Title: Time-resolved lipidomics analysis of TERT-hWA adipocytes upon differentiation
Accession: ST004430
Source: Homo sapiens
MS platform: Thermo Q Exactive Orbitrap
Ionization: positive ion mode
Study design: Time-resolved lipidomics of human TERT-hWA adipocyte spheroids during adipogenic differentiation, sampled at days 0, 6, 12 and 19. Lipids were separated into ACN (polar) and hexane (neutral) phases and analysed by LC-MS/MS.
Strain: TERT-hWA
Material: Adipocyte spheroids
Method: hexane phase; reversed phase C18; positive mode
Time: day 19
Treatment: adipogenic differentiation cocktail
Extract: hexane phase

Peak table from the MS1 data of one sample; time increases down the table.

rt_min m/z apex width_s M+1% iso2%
18.10 832.7381 7.9e5 16 59 -
18.10 891.6660 6.5e5 13 60 16
18.10 888.8008 5.8e5 13 63 -
18.10 874.7858 5.4e5 16 57 -
18.10 860.7713 3.7e5 13 66 -
18.15 547.4721 4.4e5 16 39 -
18.28 792.7078 1.3e8 16 54 16
18.28 797.6625 2.3e7 19 55 15
18.28 821.7389 5.9e6 24 29 6
18.28 813.6365 4.4e6 22 55 21
18.28 876.8006 1.3e6 19 64 21
18.28 807.7263 7.8e5 19 - -
18.28 865.6470 7.3e5 13 57 21
18.28 862.7849 7.1e5 19 68 20
18.28 834.7544 6.4e5 16 52 -
18.28 849.7699 4.6e5 27 - -
18.28 521.4567 4.5e5 19 43 -
18.28 519.4407 4.1e5 14 - -
18.28 933.6363 2.5e5 14 53 -
18.32 844.7384 5.8e6 22 58 -
18.32 549.4874 3.1e5 14 - -
18.37 766.6926 2.9e7 16 52 14
18.37 868.7385 2.3e6 14 59 -
18.37 873.6942 6.0e5 19 61 -
18.37 850.7844 4.2e5 16 54 19
18.37 836.7695 2.9e5 16 47 -
18.41 771.6479 7.1e6 19 51 14
18.41 787.6220 1.4e6 22 52 18
18.41 873.7737 3.0e5 33 - -
18.46 740.6771 2.1e6 16 49 13
18.50 745.6327 7.6e5 16 48 14
18.55 920.7715 3.0e5 14 67 -
18.64 849.6946 1.6e6 49 56 -
18.64 832.7399 1.1e6 16 58 -
18.64 420.8854 6.1e5 786 - -
18.64 837.6952 6.1e5 19 58 18
18.64 865.6694 5.3e5 35 54 -
18.68 894.7556 2.7e6 13 63 -
18.68 899.7109 1.9e6 13 60 -
18.68 915.6848 7.7e5 13 68 -
18.68 556.8606 3.3e5 741 - -
18.78 806.7244 2.0e6 16 55 16
18.78 811.6798 1.3e6 19 51 17
18.78 498.9019 6.5e5 609 - -
18.78 827.6538 3.5e5 19 53 21
18.82 335.1255 5.1e5 40 21 -
18.82 624.8480 2.6e5 698 - -
18.86 301.1413 1.2e6 46 17 -
18.86 352.8978 6.2e5 822 - -
18.86 780.7089 5.0e5 24 52 16
18.86 569.4340 4.1e5 32 40 -
18.86 785.6641 3.4e5 19 64 -
18.86 429.2407 3.4e5 38 27 -
18.91 413.2667 1.8e6 40 27 4
19.04 901.7258 1.7e6 14 61 19
19.04 917.7004 5.4e5 16 61 -
19.09 896.7696 5.1e6 14 62 27
19.09 867.6832 4.8e6 14 59 23
19.09 875.7101 1.9e6 16 62 -
19.09 860.7691 1.1e6 16 - -
19.09 891.6834 5.5e5 14 64 -
19.13 846.7545 9.7e7 16 60 21
19.13 851.7095 2.2e7 14 58 18
19.13 874.7847 7.1e6 16 61 -
19.13 870.7537 6.9e6 16 62 -
19.13 930.8486 1.1e6 16 76 26
19.13 919.6976 6.4e5 16 58 20
19.13 916.8331 6.3e5 14 68 19
19.13 902.8167 5.5e5 16 69 -
19.13 888.8032 4.7e5 14 61 -
19.18 846.6703 6.1e5 19 54 -
19.18 846.6872 4.3e5 14 - -
19.18 575.5030 3.7e5 16 43 -
19.27 841.6670 4.5e6 27 63 22
19.27 862.7846 8.7e5 19 61 -
19.27 354.2853 4.8e5 800 18 -
19.27 961.6633 4.7e5 19 69 27
19.27 922.7844 4.3e5 51 85 -
19.27 936.8203 3.2e5 19 86 -
19.27 378.2490 3.1e5 817 24 -
19.31 820.7393 5.3e8 16 56 17
19.31 825.6931 3.1e7 19 58 17
19.31 904.8316 3.4e6 19 57 17
19.31 549.4880 2.8e6 16 34 7
19.31 893.6804 2.3e6 16 57 21
19.31 890.8177 1.7e6 19 61 26
19.31 547.4722 1.5e6 16 33 -
19.31 876.7957 1.4e6 30 56 -
19.31 883.6539 6.8e5 19 67 46
19.31 804.7185 5.1e5 13 56 -
19.31 803.7093 4.7e5 13 - -
19.31 910.6679 3.5e5 22 55 -
19.31 951.6405 2.7e5 16 63 -
19.36 872.7689 5.4e6 38 62 -
19.36 1029.6593 4.6e5 19 79 -
19.36 1097.6498 2.8e5 19 63 -
19.40 700.6309 2.5e5 13 - -
19.45 794.7237 1.5e8 16 54 16
19.45 878.8161 1.3e6 19 54 21
19.45 521.4565 9.6e5 19 27 -
19.45 864.8021 7.5e5 16 59 -
19.45 795.6495 5.7e5 13 - -
19.45 795.6661 3.6e5 11 - -
19.45 777.6979 2.6e5 11 - -
19.49 799.6785 1.4e7 22 52 15
19.49 794.8013 8.1e5 16 59 -
19.49 523.4725 4.8e5 16 33 -
19.49 795.7882 3.3e5 14 - -
19.49 837.7688 2.6e5 51 51 -
19.54 815.6528 2.2e6 24 61 21
19.58 768.7081 1.2e7 13 53 15
19.63 773.6636 2.4e6 16 53 14
19.63 789.6369 4.4e5 16 44 -
19.67 860.7693 1.5e6 19 57 -
19.67 867.6844 1.0e6 21 - -
19.67 869.6886 2.4e5 27 36 -
19.72 922.7854 1.2e6 16 65 -
19.72 927.7410 4.7e5 13 65 -
19.72 865.7253 3.8e5 32 61 -
19.76 330.2195 2.7e5 798 - -
19.81 834.7548 5.4e6 16 57 18
19.85 839.7101 2.4e6 16 57 16
19.85 903.7416 1.0e6 32 65 -
19.85 855.6844 5.7e5 16 56 22
19.85 488.8727 4.3e5 49 - -
19.85 919.7160 3.2e5 13 58 -
19.90 896.7690 5.3e5 16 63 -
19.90 901.7261 3.1e5 13 65 -
19.90 383.2040 3.0e5 46 - -
19.90 797.6646 2.6e5 43 - -
19.94 413.2664 1.6e6 35 26 -
19.94 877.7259 1.4e6 30 64 -
19.94 301.1411 1.1e6 35 18 -
19.94 498.9015 6.6e5 51 - -
19.94 420.8851 6.0e5 46 - -
19.94 436.3423 5.6e5 43 30 -
19.94 335.1253 4.6e5 35 19 -
19.94 324.2169 3.8e5 41 20 -
19.94 893.7012 3.6e5 24 66 -
19.94 556.8602 3.4e5 51 - -
19.94 569.4335 2.8e5 27 37 -
19.99 808.7397 2.3e6 19 53 18
19.99 813.6951 1.1e6 16 55 18
19.99 634.8768 2.8e5 591 - -
19.99 829.6689 2.6e5 16 58 -
20.08 929.7566 7.7e5 16 64 21
20.12 879.7406 1.2e7 16 61 19
20.12 895.7147 2.9e6 13 59 24
20.12 924.8009 1.8e6 16 65 28
20.12 888.8009 4.0e5 14 - -
20.12 947.7290 3.0e5 16 64 -
20.17 874.7853 3.6e7 19 61 -
20.17 902.8157 2.5e6 16 63 -
20.17 958.8794 4.6e5 14 67 26
20.17 782.7240 3.5e5 19 54 -
20.17 905.7537 3.0e5 19 - -
20.21 898.7850 2.5e6 22 65 -
20.30 876.7964 1.3e7 27 57 18
20.30 869.6977 4.6e6 19 58 22
20.30 900.7997 2.2e6 41 53 -
20.30 848.9029 4.9e5 22 - -
20.30 964.8544 3.8e5 16 67 21
20.30 350.3267 3.7e5 1211 - -
20.30 848.9273 2.7e5 16 - -
20.35 848.7705 4.5e8 16 59 18
20.35 853.7241 3.0e7 19 61 17
20.35 932.8632 3.1e6 16 70 22
20.35 921.7114 1.9e6 16 63 18
20.35 918.8475 1.6e6 16 69 22
20.35 904.8296 1.3e6 22 72 -
20.35 575.5032 1.2e6 16 37 -
20.35 577.5191 9.4e5 19 46 -
20.35 890.8171 8.3e5 19 58 -
20.35 911.6818 6.4e5 16 - -
20.35 831.7460 5.5e5 16 72 29
20.35 989.7005 5.2e5 16 63 26
20.35 1057.6883 4.0e5 16 58 31
20.35 308.2797 2.8e5 1051 - -
20.35 913.6857 2.7e5 25 58 -
20.39 938.7047 2.9e5 19 56 -
20.44 829.7983 7.0e6 16 55 16
20.44 828.7922 4.3e5 14 - -
20.49 251.1855 8.0e5 1271 - -
20.49 361.2222 3.4e5 270 - -
20.49 912.6874 3.3e5 30 - -
20.53 822.7552 3.3e8 14 56 17
20.53 549.4878 2.9e6 22 39 -
20.53 906.8477 2.4e6 19 63 23
20.53 895.6951 1.7e6 16 59 20
20.53 892.8316 1.5e6 19 56 18
20.53 551.5041 7.7e5 16 - -
20.53 552.5066 4.6e5 16 - -
20.53 885.6663 4.5e5 16 59 50
20.53 963.6827 4.2e5 19 62 25
20.53 1031.6733 3.5e5 16 62 -
20.53 938.8367 3.0e5 16 62 -
20.58 827.7094 2.4e7 22 57 16
20.58 843.6832 3.3e6 24 58 23
20.58 822.8197 1.2e6 19 - -
20.58 864.7978 8.0e5 38 57 -
20.58 879.8172 6.8e5 14 - -
20.58 805.7287 5.1e5 14 59 34
20.58 730.5839 2.6e5 16 74 -
20.67 888.8001 6.0e5 19 73 -
20.71 796.7396 3.7e7 16 54 15
20.71 836.7692 2.4e6 24 58 20
20.71 880.8300 4.9e5 19 63 -
20.71 523.4724 4.6e5 22 38 -
20.71 866.8150 2.9e5 22 49 -
20.76 801.6948 6.3e6 19 54 16
20.76 817.6690 1.1e6 22 55 21
20.85 862.7855 2.9e6 16 61 -
20.85 926.8166 7.4e5 19 69 -
20.85 931.7727 2.5e5 19 64 -
20.89 867.7411 1.0e6 16 58 19
20.98 362.9266 1.2e6 379 - -
20.98 825.6954 8.7e5 40 61 -
20.98 905.7571 4.4e5 32 60 -
21.03 566.8894 4.3e5 414 - -
21.03 799.6797 3.1e5 37 57 -
21.07 430.9143 1.1e6 368 - -
21.07 841.7262 9.1e5 16 57 17
21.07 436.3427 5.2e5 320 28 -
21.07 324.2172 3.4e5 317 19 -
21.07 569.4336 3.0e5 24 35 -
21.12 923.7467 7.4e5 16 63 26
21.12 414.2700 4.5e5 32 14 -
21.16 902.8168 6.3e6 24 63 -
21.16 907.7725 3.1e6 19 61 21
21.16 930.8477 4.2e5 21 60 -
21.29 810.7545 6.0e5 19 60 15
21.29 928.8318 3.0e5 45 62 -
21.34 876.8016 1.2e8 16 61 20
21.34 881.7556 2.2e7 19 61 19
21.34 904.8302 5.5e6 19 60 20
21.34 897.7293 3.8e6 19 63 25
21.34 960.8945 1.3e6 19 59 21
21.34 890.8154 7.7e5 24 72 -
21.34 946.8794 7.5e5 19 55 20
21.34 949.7433 7.3e5 19 61 19
21.34 932.8625 7.2e5 19 54 -
21.34 918.8485 4.3e5 19 78 -
21.34 603.5349 3.0e5 16 39 -
21.56 850.7862 1.4e8 18 58 18
21.56 934.8785 1.4e6 18 65 22
21.56 880.8184 1.1e6 29 21 -
21.56 577.5189 1.0e6 18 41 9
21.56 920.8636 7.8e5 18 60 21
21.56 923.7270 7.8e5 16 63 26
21.56 892.8311 5.3e5 24 60 -
21.56 907.8466 5.1e5 26 - -
21.56 913.6990 2.5e5 18 67 51
21.60 855.7403 2.1e7 21 59 18
21.60 871.7140 3.3e6 21 59 25
21.60 850.7181 5.8e5 18 54 30
21.60 850.6764 2.6e5 21 66 -
21.69 864.8004 1.2e6 24 64 24
21.78 551.5034 6.0e5 16 39 -
21.82 824.7709 3.6e7 16 57 17
21.82 829.7258 1.1e7 19 55 16
21.82 845.6997 1.9e6 21 59 21
21.82 908.8633 4.9e5 16 60 21
21.82 894.8481 2.8e5 16 60 -
21.96 838.7861 4.5e5 27 59 -
22.04 930.8494 5.5e5 27 65 -
22.04 935.8050 3.2e5 27 54 23
22.23 925.7635 3.0e5 22 60 26
22.27 909.7893 1.5e6 22 65 22
22.32 904.8340 2.8e6 22 62 23
22.36 369.3520 2.7e6 16 30 4
22.36 675.6791 5.0e5 14 48 -
22.36 488.8732 4.8e5 368 - -
22.36 680.6344 3.7e5 16 49 -
22.36 556.8607 3.5e5 360 - -
22.45 624.8481 2.6e5 360 - -
22.59 878.8184 7.8e6 16 61 19
22.59 883.7735 4.5e6 16 60 19
22.59 899.7476 9.7e5 16 57 22
22.59 907.8503 2.5e5 33 - -
22.87 852.8027 2.9e6 17 57 18
22.87 857.7579 1.9e6 19 55 18
22.87 873.7319 4.4e5 19 60 22
23.14 932.8655 4.9e5 22 68 26
23.14 937.8208 3.9e5 19 69 20
23.28 429.2409 3.4e5 301 30 -
23.32 569.4341 5.6e5 312 42 -
23.55 906.8512 3.8e5 16 70 21
23.55 911.8051 2.7e5 19 63 -
24.00 960.8968 2.9e5 19 70 23
26.84 526.8640 4.6e5 332 12 -
27.02 447.3474 2.8e5 717 - -
27.06 351.2435 7.4e5 199 65 -
27.06 267.1722 3.0e5 801 - -
27.06 550.5112 3.0e5 451 - -
27.10 259.1907 5.2e5 723 - -
27.10 314.1470 4.8e5 720 - -
27.10 385.2741 2.7e5 847 - -
27.15 286.9585 1.0e6 523 - -
27.19 297.2425 2.7e5 1021 - -
27.24 548.5046 3.8e6 583 42 -
27.24 419.3161 5.9e5 714 - -
27.24 271.1460 5.1e5 712 - -
27.24 273.1849 2.5e5 709 - -
27.28 391.2846 6.1e6 790 27 -
27.28 371.3160 6.2e5 734 - -
27.28 384.7725 5.5e5 855 - -
27.28 394.3531 4.6e5 1222 - -
27.28 283.2634 3.8e5 1340 - -
27.28 424.3638 3.4e5 1152 - -
27.32 313.1437 2.2e6 723 - -
27.32 526.3623 8.5e5 244 - -
27.55 251.0470 3.0e5 736 - -
27.63 279.1594 6.0e6 723 - -
27.63 329.0053 1.9e6 720 - -
27.63 284.9615 1.1e6 523 - -
27.63 545.3399 4.0e5 815 38 -
27.63 331.2027 2.9e5 661 - -
27.68 288.9555 3.5e5 485 - -
27.77 262.9129 2.5e5 371 - -
27.85 277.1285 4.3e5 1061 - -
27.85 492.4055 4.1e5 717 33 -
27.99 327.0084 2.1e6 723 - -
27.99 280.1627 1.1e6 717 - -
27.99 369.1254 5.1e5 720 - -
27.99 267.1957 3.2e5 796 - -
27.99 468.3902 3.2e5 1219 - -
28.03 399.2298 2.6e5 801 - -
28.16 327.0783 8.9e5 723 - -
28.16 438.3795 5.0e5 1330 - -
28.29 287.2220 4.9e5 648 - -
28.60 313.1929 6.0e5 723 - -
28.69 482.4058 4.3e5 1257 - -
29.00 304.2485 8.4e5 664 - -
29.53 331.0024 6.7e5 720 - -
31.08 553.4600 8.0e5 523 - -
31.30 554.4633 3.3e5 483 - -
31.92 383.2045 4.9e5 661 - -
31.92 526.4321 3.3e5 1252 - -
31.92 570.4584 2.5e5 1222 - -
32.00 413.2667 3.0e6 645 27 4
32.00 410.8567 2.9e5 661 - -
32.22 441.2982 3.1e5 643 - -
32.27 335.1256 8.6e5 648 - -
32.31 302.1447 3.9e5 648 - -
32.40 309.2040 3.0e5 618 - -
32.44 312.3627 6.5e5 1319 - -
32.49 301.1413 2.1e6 648 - -
32.49 393.2980 2.9e5 273 28 -
32.58 420.8854 1.0e6 156 - -
32.58 352.8978 8.8e5 204 - -
32.58 488.8731 7.7e5 117 - -
32.58 556.8606 6.3e5 50 - -
32.58 326.3783 5.1e5 1343 25 -
32.58 340.9291 5.1e5 302 14 -
32.58 379.9169 4.0e5 127 - -
32.58 272.9417 3.8e5 445 - -
32.58 408.9167 3.8e5 204 17 -
32.58 447.9045 3.7e5 101 - -
32.58 476.9043 3.7e5 87 23 -
32.58 422.8822 3.1e5 148 - -
32.58 284.9104 3.0e5 286 - -
32.58 515.8924 2.9e5 64 - -
32.58 354.8947 2.7e5 223 - -
32.62 668.8703 1.2e6 8 - -
32.62 273.1675 9.7e5 114 10 -
32.62 624.8477 5.9e5 13 - -
32.62 692.8352 5.0e5 13 - -
32.62 255.0590 4.4e5 610 - -
32.62 600.8830 4.4e5 8 - -
32.62 760.8225 4.2e5 13 - -
32.62 737.3593 3.5e5 11 - -
32.62 805.3466 3.4e5 11 - -
32.62 299.1105 3.3e5 666 - -
32.62 697.8500 3.0e5 11 - -
32.62 799.8310 2.9e5 8 - -
32.62 544.8919 2.9e5 32 22 -
32.62 828.8100 2.8e5 13 - -
32.62 270.9779 2.7e5 13 - -
32.62 765.8376 2.7e5 11 - -
32.62 284.3313 2.7e5 13 - -
32.62 896.7969 2.7e5 11 - -
32.62 731.8437 2.6e5 8 - -
32.62 833.8247 2.5e5 8 - -
32.62 259.1518 2.5e5 196 - -
32.67 362.9264 1.6e7 13 6 2
32.67 430.9141 1.6e7 11 7 3
32.67 498.9016 1.1e7 11 9 3
32.67 566.8891 8.1e6 11 8 4
32.67 294.9391 7.8e6 13 5 -
32.67 634.8765 6.5e6 11 10 3
32.67 702.8639 5.4e6 11 11 4
32.67 770.8513 4.4e6 11 12 -
32.67 838.8387 3.3e6 11 15 -
32.67 906.8262 2.4e6 11 15 -
32.67 974.8139 1.8e6 11 15 -
32.67 736.8577 1.3e6 11 - -
32.67 1042.8014 1.3e6 11 - -
32.67 804.8450 1.2e6 11 - -
32.67 872.8326 9.5e5 11 - -
32.67 378.9005 8.8e5 11 - -
